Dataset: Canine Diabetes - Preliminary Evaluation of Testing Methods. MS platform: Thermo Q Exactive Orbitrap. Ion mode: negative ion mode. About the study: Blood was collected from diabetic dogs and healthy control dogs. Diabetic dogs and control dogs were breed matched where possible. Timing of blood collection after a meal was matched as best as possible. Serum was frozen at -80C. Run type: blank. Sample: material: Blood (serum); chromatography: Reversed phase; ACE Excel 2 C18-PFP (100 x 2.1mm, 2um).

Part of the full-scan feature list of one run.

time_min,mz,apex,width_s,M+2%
11.95,314.1609,3.6e5,2,3
12.01,309.1707,4.2e5,2,-
12.11,293.1758,4.9e6,2,2
12.11,361.1632,3.7e5,2,4
12.17,309.1707,9.7e5,2,2
12.51,309.1707,3.7e5,2,-
12.53,420.2503,3.6e6,2,4
12.53,410.2215,7.9e5,2,29
12.53,374.2440,6.8e5,2,4
12.57,191.1077,4.9e5,3,-
12.60,239.1288,8.7e5,2,2
12.68,311.1863,9.2e5,2,2
12.69,315.2538,3.8e5,2,3
12.70,412.9663,4.7e5,7,-
12.76,293.1758,9.1e6,2,2
12.76,361.1631,5.8e5,2,3
12.77,315.2538,9.8e5,2,3
12.79,313.0784,3.7e5,3,16
12.87,163.8974,5.3e5,88,-
12.95,315.2538,4.9e6,2,3
13.01,173.9260,5.4e5,153,-
13.05,119.9075,3.6e5,88,-
13.05,129.9364,3.5e5,168,5
13.12,265.1477,8.4e5,8,4
13.13,293.1758,8.4e5,3,2
13.24,106.0409,1.3e6,6,-
13.30,194.0821,2.4e6,2,1
13.47,118.9268,5.4e5,30,-
13.53,277.1443,1.4e6,2,2
13.61,231.9315,3.7e5,169,-
13.74,311.1686,3.5e5,28,-
13.89,165.0407,5.7e5,2,-
13.92,99.9254,3.2e5,19,-
13.97,221.1546,1.0e6,2,2
14.12,99.9254,3.2e5,9,-
14.20,233.1545,9.4e5,2,2
14.21,106.0409,2.8e6,2,-
14.21,83.0246,5.8e5,2,-
14.22,99.9254,3.3e5,14,-
14.32,239.0674,1.0e6,2,2
14.39,107.0361,3.5e5,6,-
14.44,299.2590,8.6e5,2,-
14.53,803.5640,4.6e5,138,-
14.55,99.9254,3.4e5,9,-
14.57,299.2590,6.6e5,2,3
14.64,802.5606,9.3e5,142,-
14.70,99.9254,3.5e5,13,-
14.81,239.0594,7.3e5,3,-
14.84,99.9254,3.5e5,7,-
14.87,852.5762,1.2e6,99,-
14.89,826.5607,5.8e5,85,-
14.92,99.9253,3.4e5,2,-
14.96,99.9254,3.3e5,3,-
15.05,853.5796,6.1e5,100,-
15.07,99.9254,3.4e5,8,-
15.11,99.9254,3.4e5,5,-
15.23,250.1447,1.4e6,2,2
15.26,99.9254,3.4e5,4,-
15.27,217.8537,3.1e5,174,-
15.33,99.9254,3.3e5,3,-
15.35,99.9254,3.6e5,2,-
15.37,118.9326,4.1e5,201,-
15.42,99.9254,3.4e5,5,-
15.45,99.9254,3.3e5,1,-
15.46,99.9254,3.3e5,1,-
15.47,118.9268,1.2e6,197,-
15.48,99.9254,3.3e5,2,-
15.55,83.0246,5.0e5,3,-
15.58,116.9285,4.6e7,207,-
15.58,99.9254,3.4e5,5,-
15.63,99.9253,3.3e5,2,-
15.65,92.0250,3.6e5,69,-
15.66,99.9254,3.5e5,7,-
15.66,313.0784,3.4e5,4,15
15.66,239.0595,7.7e5,3,-
15.76,106.0409,3.3e6,2,-
15.76,109.0406,3.4e5,2,-
15.81,92.0250,3.7e5,7,-
15.82,218.8532,4.4e5,196,-
15.84,99.9253,3.5e5,7,-
15.86,216.8535,1.3e6,177,-
15.88,256.8462,4.4e5,171,-
15.88,99.9253,3.2e5,1,-
15.89,134.8947,4.2e6,97,-
15.89,114.9342,2.4e6,206,-
15.89,135.8947,5.0e5,90,-
15.89,117.9286,5.3e6,207,-
15.91,136.8915,1.4e6,91,-
15.92,99.9254,3.2e5,2,-
15.93,99.9254,3.3e5,1,-
16.00,99.9254,3.4e5,6,-
16.06,99.9254,3.4e5,5,-
16.08,92.0250,4.3e5,13,-
16.15,99.9254,3.2e5,10,-
16.20,109.0406,3.4e5,3,-
16.21,107.0361,4.1e5,4,-
16.30,92.0250,3.8e5,13,-
16.32,99.9254,3.2e5,7,-
16.49,106.0409,4.7e6,1,-
16.49,83.0246,6.8e5,1,-
